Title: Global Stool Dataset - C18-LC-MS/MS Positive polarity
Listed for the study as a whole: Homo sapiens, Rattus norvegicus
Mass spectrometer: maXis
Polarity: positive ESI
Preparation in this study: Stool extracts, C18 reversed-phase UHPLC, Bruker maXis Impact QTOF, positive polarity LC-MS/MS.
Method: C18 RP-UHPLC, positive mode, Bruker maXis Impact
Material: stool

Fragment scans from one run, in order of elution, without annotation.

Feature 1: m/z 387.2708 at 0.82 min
129.0649 25
129.1014 28
157.1045 37
159.0729 23
169.1366 25
173.0909 25
187.1080 38
211.1543 65
221.0553 23
225.1704 41
257.1581 26
274.1857 28
385.2552 25
387.2701 100

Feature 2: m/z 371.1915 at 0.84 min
110.0720 18
129.0645 11
130.0470 12
136.0763 23
146.0931 24
187.1147 11
192.0688 12
200.0975 20
221.0557 11
225.1225 13
242.1144 20
310.1608 12
369.1600 17
371.1917 100

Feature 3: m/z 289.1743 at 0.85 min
101.0593 21
110.0710 21
116.0718 19
120.0811 18
128.0710 21
130.0827 18
134.0590 25
143.1184 28
146.0885 20
176.0649 18
189.1222 25
210.0815 19
287.1321 24
289.1760 100

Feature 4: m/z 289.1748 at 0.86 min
101.0615 18
120.0805 15
137.0631 20
143.1164 18
146.0888 17
170.0490 13
178.0946 13
186.0589 13
189.1236 16
192.1133 13
195.0883 16
273.1252 16
275.1195 13
289.1747 100

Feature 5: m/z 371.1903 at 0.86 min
120.0811 10
129.1021 14
146.0896 14
182.0774 14
183.0873 12
200.1042 11
225.1205 14
242.1148 14
252.0985 10
260.1539 13
353.1796 11
369.1603 13
369.1948 12
371.1899 100

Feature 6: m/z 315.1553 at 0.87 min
116.0713 48
124.0374 76
129.1018 43
152.1035 57
162.0521 59
173.1286 100
175.1163 44
185.0916 52
195.1084 62
215.1416 72
269.1458 48
270.1472 47
286.1492 97
313.1706 44

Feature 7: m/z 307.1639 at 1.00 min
100.0760 39
108.0456 39
115.0920 23
120.0784 100
123.0450 23
123.0643 22
136.0740 24
160.0701 26
163.0396 22
178.0859 24
207.0731 24
207.1130 45
225.0552 23
307.1644 36

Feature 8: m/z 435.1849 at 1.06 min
144.0809 10
146.0576 23
150.0538 11
152.1095 9
159.0875 12
170.0594 11
188.0702 100
189.0695 9
200.1264 9
205.0948 24
213.0796 9
283.0714 9
361.1444 9
435.1846 56

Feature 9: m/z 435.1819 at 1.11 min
146.0563 19
159.0850 19
186.1121 19
188.0684 100
189.0733 22
205.0968 34
214.0648 14
276.1359 16
287.1161 15
299.1271 14
345.1459 14
361.1469 29
432.1698 15
435.1805 65

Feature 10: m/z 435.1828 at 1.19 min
124.0740 23
129.0669 19
132.0776 21
133.0587 20
136.0612 29
146.0569 28
152.0726 20
186.1084 19
187.0793 22
188.0703 93
207.1090 19
287.1101 33
418.1591 25
435.1835 100

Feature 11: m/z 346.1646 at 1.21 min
129.0985 23
138.0575 19
139.0894 21
167.0806 37
185.0828 28
188.0713 21
192.1127 19
212.1070 18
239.1059 19
246.1129 19
284.1293 36
285.1345 100
286.1417 28
346.1640 67

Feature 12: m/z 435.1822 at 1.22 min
110.0696 22
120.0786 22
129.0986 18
174.0824 17
181.0905 17
187.1093 20
188.0710 54
189.0795 17
200.1236 18
261.0814 21
287.1157 20
361.1436 18
377.1408 20
435.1819 100

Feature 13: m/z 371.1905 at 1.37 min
129.1029 10
144.0787 6
147.0774 7
185.1636 7
190.0853 8
199.1774 12
206.0778 6
208.0956 7
210.1086 7
242.1123 9
310.1586 6
311.1686 12
353.1746 10
371.1900 100

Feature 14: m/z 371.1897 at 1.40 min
129.1011 15
130.0479 8
144.0789 9
162.0594 7
164.1060 7
185.0156 7
199.1784 12
211.1098 7
254.0965 7
260.1629 7
261.1454 10
311.1727 7
353.1755 11
371.1902 100

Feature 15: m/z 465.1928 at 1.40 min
98.0610 20
136.0742 38
144.0807 38
152.0737 23
162.0551 19
178.1032 19
187.1087 20
193.0638 23
229.1463 22
252.0861 19
258.0990 19
316.1190 18
449.1698 19
465.1913 100

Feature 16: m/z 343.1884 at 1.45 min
125.0613 32
138.0895 29
144.0802 48
155.1199 33
182.0783 34
196.0940 30
238.0929 31
241.1103 27
243.1306 32
254.1070 34
307.1810 26
341.1537 27
341.1822 34
343.1851 100

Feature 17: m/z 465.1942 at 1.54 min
120.0786 17
144.0773 21
154.0443 17
169.1375 18
171.0678 16
218.0816 19
257.0963 17
295.1599 15
298.1797 17
333.0345 16
391.1575 20
412.1505 18
437.1799 16
465.1968 100

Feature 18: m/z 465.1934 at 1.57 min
122.0742 14
136.0766 14
144.0805 15
150.0597 17
169.0971 18
195.1095 15
203.0650 16
203.1003 14
211.1070 14
251.1459 16
258.1096 15
291.1747 19
355.1291 16
465.1947 100

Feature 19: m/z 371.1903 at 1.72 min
120.0806 7
131.0849 7
168.0784 6
178.1312 7
187.1062 10
199.1812 7
229.1466 7
261.1427 8
283.1401 7
311.1829 7
351.1582 7
353.1854 8
369.1456 9
371.1891 100

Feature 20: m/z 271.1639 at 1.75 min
96.0451 19
100.0733 18
110.0748 25
126.0917 21
136.0750 26
138.0504 18
140.0451 20
152.1050 21
154.0843 23
162.0952 19
183.1130 18
199.0621 20
224.1316 20
271.1609 100

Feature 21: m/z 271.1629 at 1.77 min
118.0643 18
119.0501 18
126.0902 23
129.0999 18
134.0580 32
136.0748 18
147.0445 17
155.0806 17
162.0842 19
165.0025 18
199.1126 19
200.1096 17
212.0977 17
271.1666 100

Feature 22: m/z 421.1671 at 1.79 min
120.0776 51
129.0662 44
136.0753 31
143.1188 25
148.0808 32
159.0666 26
159.0903 36
166.0865 30
244.1087 30
279.1046 31
298.0247 33
347.1179 31
419.1743 31
421.1652 100

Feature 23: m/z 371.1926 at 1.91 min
120.0832 11
129.0997 18
136.0757 23
199.1160 11
200.1050 11
227.0619 14
229.1615 11
242.1879 17
247.1506 12
258.1483 12
283.1330 13
296.1483 11
369.1835 12
371.1922 100

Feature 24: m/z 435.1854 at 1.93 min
127.0367 19
129.1028 29
137.0578 26
148.0554 21
159.0948 19
172.0446 19
201.1200 40
204.1135 21
219.1460 21
241.1965 19
260.0041 19
300.0988 23
329.2373 19
435.1849 100

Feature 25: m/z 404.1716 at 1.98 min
101.0602 27
120.0826 36
130.0678 26
130.0939 28
136.0786 35
150.0541 47
183.0642 26
187.0888 26
230.1352 31
256.0644 34
257.0783 26
286.1015 46
304.1194 39
404.1698 100

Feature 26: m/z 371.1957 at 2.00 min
120.0813 23
130.0553 18
130.0805 16
136.0740 26
152.0683 16
190.1171 18
200.0959 16
203.1357 17
256.1359 16
282.1376 15
283.1354 27
289.0960 17
369.1990 24
371.1914 100

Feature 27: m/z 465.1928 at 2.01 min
120.0825 25
136.0754 23
140.0679 24
166.0862 17
170.0583 17
203.1007 17
207.1056 17
237.1220 33
248.0232 16
300.0228 17
317.1178 19
336.0345 16
391.1585 41
465.1962 100

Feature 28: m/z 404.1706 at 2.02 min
120.0800 32
139.0405 19
148.0645 17
150.0534 45
170.0623 20
178.0647 18
251.1163 22
251.1447 17
253.0921 21
258.9901 18
286.1103 20
297.0887 19
304.1190 29
404.1696 100

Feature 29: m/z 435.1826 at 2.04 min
130.0587 31
132.0770 32
134.0606 26
150.0553 29
155.0639 32
156.0750 29
159.0907 55
187.0807 41
187.1067 31
223.0739 27
245.0912 27
260.1250 43
295.0962 30
435.1817 100

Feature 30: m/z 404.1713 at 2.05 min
120.0790 16
140.0700 14
150.0556 52
159.0909 15
167.0800 14
208.0389 14
226.1023 19
245.0970 15
268.1404 18
286.1048 23
290.1684 14
300.1191 14
304.1180 36
404.1688 100
